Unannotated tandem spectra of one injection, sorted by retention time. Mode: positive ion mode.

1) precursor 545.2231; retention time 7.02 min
140.144|100.0  167.863|74.5  184.888|76.3  199.006|60.0  205.171|76.3  242.856|56.4  277.147|83.6  285.274|69.1  310.141|63.6  349.188|56.4  427.236|74.5  487.038|61.8  498.970|74.5  543.361|74.5

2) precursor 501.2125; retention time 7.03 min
138.872|71.2  184.888|71.2  193.043|78.9  250.792|53.9  252.876|100.0  287.143|53.9  305.153|75.0  306.141|86.6  311.176|61.6  331.213|59.6  431.438|80.8  464.046|76.9  484.463|51.9  499.664|48.1

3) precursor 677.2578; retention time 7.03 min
179.078|86.0  203.961|87.8  231.001|87.8  254.191|77.2  267.111|84.2  293.167|66.7  300.157|87.8  346.805|73.7  351.181|66.7  370.194|77.2  426.270|73.7  538.386|100.0  556.423|77.2  643.445|75.5

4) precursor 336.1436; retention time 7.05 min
110.060|7.1  111.079|5.3  111.102|4.3  115.954|4.8  122.891|4.0  136.110|8.4  137.107|4.0  150.090|16.1  152.105|6.0  154.086|5.0  195.088|15.1  224.127|100.0  225.130|15.0

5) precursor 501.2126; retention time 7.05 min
107.963|65.4  110.932|100.0  146.106|75.0  171.138|100.0  179.934|80.7  239.053|90.4  252.870|94.2  265.065|78.8  295.136|71.2  305.163|82.7  351.953|71.2  369.300|67.3  401.229|63.4  417.167|69.2

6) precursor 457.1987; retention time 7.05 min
169.051|73.5  190.123|93.9  264.227|75.5  327.204|55.1  336.701|77.5  355.764|55.1  371.157|65.3  382.033|77.5  387.119|67.4  400.783|100.0  419.304|44.9  426.344|44.9  442.362|69.4  448.887|63.3

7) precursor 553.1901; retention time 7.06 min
123.081|35.2  184.891|35.2  200.861|24.8  217.076|28.8  265.130|32.8  305.195|35.2  371.165|28.8  388.224|29.6  404.285|24.8  462.841|34.4  498.116|40.0  550.631|100.0  551.350|25.6  551.636|42.4

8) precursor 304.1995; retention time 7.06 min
158.112|44.1  212.238|79.6  213.240|100.0  261.146|36.5  264.088|21.5  275.146|30.1

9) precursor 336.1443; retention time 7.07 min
150.091|17.8  151.098|5.0  152.107|10.1  194.082|8.3  195.089|23.2  224.128|100.0  225.131|9.8

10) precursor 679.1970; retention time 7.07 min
158.969|61.4  216.962|61.4  219.174|100.0  281.258|66.7  366.079|64.0  401.237|93.3  402.228|65.3  448.478|64.0  499.143|62.7  560.312|61.4  571.291|72.0  666.251|60.0  677.414|65.3  677.458|77.3

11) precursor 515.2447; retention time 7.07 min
104.999|27.7  115.008|21.7  115.023|23.9  143.016|100.0  144.018|21.7  147.120|28.8  184.891|22.3  200.869|21.7  232.091|22.3  239.148|21.7  240.184|26.6  255.227|26.6  299.123|21.7  497.397|25.5

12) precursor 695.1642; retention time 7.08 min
226.950|39.2  262.860|44.9  311.298|58.9  334.896|39.2  360.234|43.0  395.782|35.5  409.754|49.5  470.784|38.3  530.378|36.4  594.202|37.4  691.464|67.3  692.403|41.1  692.447|100.0  693.477|61.7

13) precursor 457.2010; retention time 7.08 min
157.102|59.3  184.891|61.1  185.137|83.3  207.086|68.5  222.918|100.0  272.065|64.8  294.808|63.0  329.231|68.5  416.371|50.0  426.175|50.0  433.177|55.6  434.436|88.9  437.715|51.9  453.029|68.5

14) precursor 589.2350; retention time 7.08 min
129.088|100.0  184.926|79.6  288.057|73.5  334.215|79.6  346.801|79.6  421.304|79.6  427.697|73.5  492.791|81.6  525.727|81.6  531.663|79.6  534.420|87.8  555.025|79.6  585.998|87.8  586.301|79.6

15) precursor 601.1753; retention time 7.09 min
163.113|100.0  180.977|36.9  182.081|42.3  197.014|41.5  203.146|36.9  219.142|39.2  229.132|40.0  267.120|73.1  302.679|45.4  337.169|39.2  447.278|48.5  534.332|36.9  568.312|34.6  599.377|38.5

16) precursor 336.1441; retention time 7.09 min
109.102|5.6  150.092|19.8  152.107|17.9  194.082|6.7  195.089|23.2  224.129|100.0  225.131|10.3

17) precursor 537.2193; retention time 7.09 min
120.986|93.0  144.944|86.0  170.116|79.0  177.123|75.5  184.888|79.0  229.033|77.2  248.108|71.9  280.847|84.2  371.159|68.4  416.977|70.2  497.380|100.0  515.275|68.4  534.296|75.5  535.349|86.0

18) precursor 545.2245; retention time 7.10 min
162.946|80.8  211.060|71.2  225.998|78.8  273.189|67.3  277.247|65.4  278.219|84.6  281.098|69.2  348.895|73.1  360.250|77.0  362.311|90.4  380.805|82.7  470.314|82.7  478.393|84.6  511.338|100.0

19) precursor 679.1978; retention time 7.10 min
222.113|93.5  270.993|64.5  291.214|72.5  360.832|69.4  368.444|70.9  384.262|70.9  399.243|67.7  431.228|98.3  455.294|64.5  506.718|67.7  537.399|70.9  612.417|72.5  642.411|67.7  677.474|100.0

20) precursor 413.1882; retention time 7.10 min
177.038|44.2  217.102|100.0  292.779|18.2  329.155|58.4  343.119|44.2  369.392|68.9  393.888|33.8  409.299|26.0

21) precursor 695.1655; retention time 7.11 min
201.075|36.5  242.853|53.9  252.875|42.6  297.844|38.3  311.290|100.0  312.326|54.8  333.277|40.9  334.168|42.6  339.245|48.7  477.132|40.0  579.071|38.3  691.448|41.7  692.467|65.2  693.465|44.3

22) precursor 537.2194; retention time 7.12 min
157.080|58.5  179.145|43.9  185.888|58.5  199.110|60.9  201.137|52.4  267.938|58.5  296.191|59.8  370.203|45.1  423.202|58.5  478.420|48.8  496.368|45.1  502.363|47.5  534.339|78.0  535.357|100.0

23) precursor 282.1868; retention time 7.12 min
103.055|50.0  114.092|57.8  125.937|58.9  135.117|66.7  136.012|38.9  149.024|100.0  153.055|56.7  197.130|44.4  226.891|38.9  230.871|48.9  240.267|37.8  253.161|37.8  268.071|35.5  270.125|32.2

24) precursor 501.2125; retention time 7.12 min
148.844|53.2  153.053|55.7  161.984|53.2  165.090|100.0  184.891|50.6  212.076|50.6  218.083|67.1  242.850|58.2  253.174|56.9  264.839|51.9  341.278|51.9  431.802|56.9  453.538|51.9  499.330|65.8

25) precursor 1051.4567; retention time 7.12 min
537.393|100.0  538.397|35.9  539.388|11.4

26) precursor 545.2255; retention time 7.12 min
135.094|83.6  184.899|70.9  193.110|72.7  209.052|76.4  225.078|80.0  245.937|76.4  263.128|87.3  275.005|81.8  289.942|74.6  297.140|70.9  344.149|98.2  448.276|70.9  514.683|100.0  543.416|92.7

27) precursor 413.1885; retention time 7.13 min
138.137|68.0  153.058|72.0  154.064|74.0  171.057|86.0  201.081|100.0  227.125|82.0  269.321|80.0  270.230|80.0  312.259|54.0  371.150|66.0  372.159|62.0  385.179|62.0  396.424|42.0  411.294|68.0

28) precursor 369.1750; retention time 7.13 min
137.061|71.8  184.885|39.1  185.021|71.8  192.137|82.6  243.098|95.7  248.198|65.2  324.313|100.0

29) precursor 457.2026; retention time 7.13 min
125.078|47.8  161.018|67.2  181.046|64.2  184.891|100.0  187.117|73.2  285.214|61.2  343.757|68.7  347.264|68.7  353.190|62.7  356.914|92.6  365.215|49.3  390.931|58.2  410.072|55.3  416.091|65.7

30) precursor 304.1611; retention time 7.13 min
212.246|100.0  213.237|41.2  218.974|14.7  249.190|10.8  288.091|23.5

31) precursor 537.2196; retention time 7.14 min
133.091|87.7  136.923|69.2  180.100|84.6  195.006|76.9  225.063|69.2  267.765|70.8  341.083|72.3  369.204|98.5  422.193|76.9  490.810|78.5  534.337|100.0  534.480|78.5  535.317|78.5  535.338|92.3

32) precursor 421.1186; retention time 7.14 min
103.856|10.1  116.052|31.0  129.928|7.1  153.052|100.0  154.060|23.2  171.130|13.1  173.023|16.1  189.810|26.2  197.127|5.4  249.107|26.2  276.012|18.5  309.133|82.1  362.236|24.4  418.396|23.2

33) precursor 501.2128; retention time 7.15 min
139.072|67.6  165.087|58.8  166.091|100.0  181.127|73.5  197.088|64.7  223.061|76.5  257.218|54.4  261.121|72.1  284.830|67.6  306.849|52.9  314.281|76.5  458.651|67.6  463.198|55.9  499.281|77.9

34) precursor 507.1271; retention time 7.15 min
111.049|26.2  121.062|32.6  135.115|25.6  143.064|29.1  151.073|100.0  152.084|50.6  179.067|98.2  189.076|31.4  197.081|92.4  205.094|29.7  335.145|27.9  448.276|28.5  449.267|26.2  504.315|31.4

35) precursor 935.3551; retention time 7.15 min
153.058|7.7  158.966|6.2  213.868|6.8  253.073|7.6  274.928|7.7  309.133|9.9  338.244|6.1  421.253|100.0  421.451|6.5  422.258|21.7  423.259|16.8  537.392|30.7  538.393|16.6  539.402|8.9

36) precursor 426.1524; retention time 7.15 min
142.876|73.5  156.071|56.3  165.092|62.5  215.180|81.3  241.116|57.8  243.138|100.0  284.327|46.9  295.366|45.3  309.280|60.9  361.232|48.5  371.081|32.8  372.213|53.1  408.284|62.5  423.263|37.5

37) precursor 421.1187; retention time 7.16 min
108.052|21.5  125.061|20.5  126.064|20.0  135.046|20.0  136.047|21.5  153.054|100.0  154.061|66.0  184.885|22.0  191.908|21.5  249.112|19.5  253.066|28.0  267.186|25.0  283.023|24.5  309.134|31.5

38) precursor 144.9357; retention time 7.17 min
121.971|27.5  123.961|80.6  131.962|100.0  133.958|37.7

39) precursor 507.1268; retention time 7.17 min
100.076|38.5  113.969|50.0  141.064|53.9  151.074|39.2  157.202|36.9  179.070|45.4  198.095|40.0  207.137|36.2  236.135|44.6  335.155|43.8  439.153|37.7  447.275|37.7  504.332|40.8  505.335|100.0

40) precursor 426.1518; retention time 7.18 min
137.061|55.2  176.126|13.8  242.088|36.2  282.277|44.8  298.693|67.2  311.292|72.4  356.087|100.0  357.151|53.4  363.244|68.9  367.184|46.5  369.327|8.6  387.154|41.4  423.259|63.8

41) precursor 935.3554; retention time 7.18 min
125.061|5.8  153.053|14.1  158.964|6.2  171.066|9.4  213.225|4.6  227.127|6.5  309.131|16.7  361.242|7.6  362.239|4.9  421.255|100.0  422.255|36.3  423.262|5.8  537.393|7.3  538.397|10.1

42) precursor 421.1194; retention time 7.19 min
97.068|14.2  107.049|13.8  125.059|100.0  131.053|9.4  132.158|10.9  135.044|20.0  153.054|96.0  154.060|23.6  171.062|13.5  227.121|13.0  249.109|9.7  309.128|16.2  361.238|24.1  363.244|11.5

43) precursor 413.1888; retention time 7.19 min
113.091|57.1  123.116|59.0  133.975|85.7  141.940|51.8  158.959|71.4  196.114|62.5  200.162|78.6  217.108|67.9  241.834|94.7  259.057|59.0  278.099|80.4  305.873|100.0  328.094|73.2  363.802|55.4

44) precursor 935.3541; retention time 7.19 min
153.054|7.9  171.063|11.8  269.863|5.1  361.236|5.2  421.255|100.0  422.260|19.0  423.262|5.9  537.391|19.5  538.389|4.6

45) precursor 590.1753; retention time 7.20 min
111.081|67.2  115.077|67.2  147.046|71.7  159.084|74.7  176.151|79.1  184.885|91.1  223.093|77.6  237.128|82.1  308.801|68.7  418.225|91.1  421.243|73.2  452.335|80.6  528.332|100.0  531.348|95.6

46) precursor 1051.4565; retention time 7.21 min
537.392|100.0  538.396|40.2  539.394|11.5

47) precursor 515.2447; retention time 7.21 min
105.003|23.5  115.022|25.1  131.085|25.7  135.085|27.3  139.039|21.9  143.017|100.0  143.074|23.0  161.028|23.0  180.923|24.1  181.044|22.5  193.051|37.4  209.093|23.0  211.060|44.4  335.235|24.6

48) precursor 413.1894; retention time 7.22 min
107.045|60.3  118.976|100.0  135.048|84.5  155.034|60.3  159.117|65.5  169.038|56.9  175.097|67.2  209.121|62.0  222.971|69.0  255.975|74.1  258.058|58.6  289.034|89.6  296.736|70.7  405.146|62.0

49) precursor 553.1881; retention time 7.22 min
116.140|42.2  168.950|52.2  252.032|45.6  253.887|40.0  298.047|57.8  343.126|41.1  416.903|48.9  419.072|55.6  550.089|52.2  550.322|40.0  550.374|61.1  550.616|48.9  551.345|100.0  551.376|51.1

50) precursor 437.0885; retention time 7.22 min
160.975|36.7  169.087|8.3  184.882|100.0  207.071|22.5  217.049|31.7  235.094|21.7  259.243|22.5  297.120|27.5  311.183|28.3  330.250|21.7  337.366|35.0  351.046|22.5  365.287|24.2  371.177|53.3

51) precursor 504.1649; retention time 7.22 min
163.104|91.0  179.086|59.5  190.122|100.0  197.076|86.5  236.122|53.9  272.998|57.3  332.188|62.9  390.210|58.4  391.206|61.8  444.304|75.3  447.258|56.2  501.372|87.7  502.295|73.1  502.373|85.4

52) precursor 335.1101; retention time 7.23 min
122.028|45.8  168.026|40.4  169.028|34.0  175.155|5.3  195.089|38.3  197.065|55.3  224.095|100.0  240.264|35.1  305.153|23.4  305.748|5.3

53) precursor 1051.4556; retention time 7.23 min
537.394|100.0  538.395|40.5  539.398|12.7

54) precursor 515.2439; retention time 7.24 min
104.997|41.2  115.021|41.2  117.021|17.7  121.058|17.3  133.030|26.7  139.086|16.9  142.940|17.7  143.017|100.0  147.048|18.8  161.028|18.0  184.894|21.2  193.054|16.1  234.966|18.4  329.209|16.5

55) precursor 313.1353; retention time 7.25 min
99.043|100.0  100.048|35.1  100.098|6.9  103.053|16.9  109.031|19.0  127.040|56.8  128.043|12.5  129.045|18.5  140.927|6.9  142.971|16.1  149.024|15.7  200.977|10.5

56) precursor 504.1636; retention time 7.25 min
121.099|42.5  138.165|44.2  162.129|42.5  165.089|44.2  181.121|40.0  216.106|52.5  236.128|59.2  317.163|43.3  332.179|48.3  387.252|40.8  444.301|100.0  447.274|54.2  501.364|51.6  502.317|60.9

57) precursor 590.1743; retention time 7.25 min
131.875|55.4  133.071|62.6  150.129|66.2  163.207|62.6  187.111|62.6  189.127|56.6  223.110|56.6  232.131|100.0  262.157|67.5  278.148|74.7  320.147|61.4  412.231|54.2  528.341|62.6  588.351|61.4

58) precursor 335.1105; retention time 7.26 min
107.084|44.3  122.025|35.6  136.112|23.5  140.036|39.1  168.033|100.0  168.061|33.9  169.028|32.2  223.989|21.7  224.089|38.3  224.133|36.5  242.782|36.5  290.196|39.1  291.133|44.3  333.223|34.8

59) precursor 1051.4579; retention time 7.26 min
537.394|100.0  538.396|37.8  539.393|10.3

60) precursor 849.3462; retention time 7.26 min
537.392|100.0  538.396|35.3  539.392|10.5

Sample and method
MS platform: maXis
Material: natural product library compound MLS000563519
Run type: standard
Method: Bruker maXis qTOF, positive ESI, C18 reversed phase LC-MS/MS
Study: NIH Natural Products Library
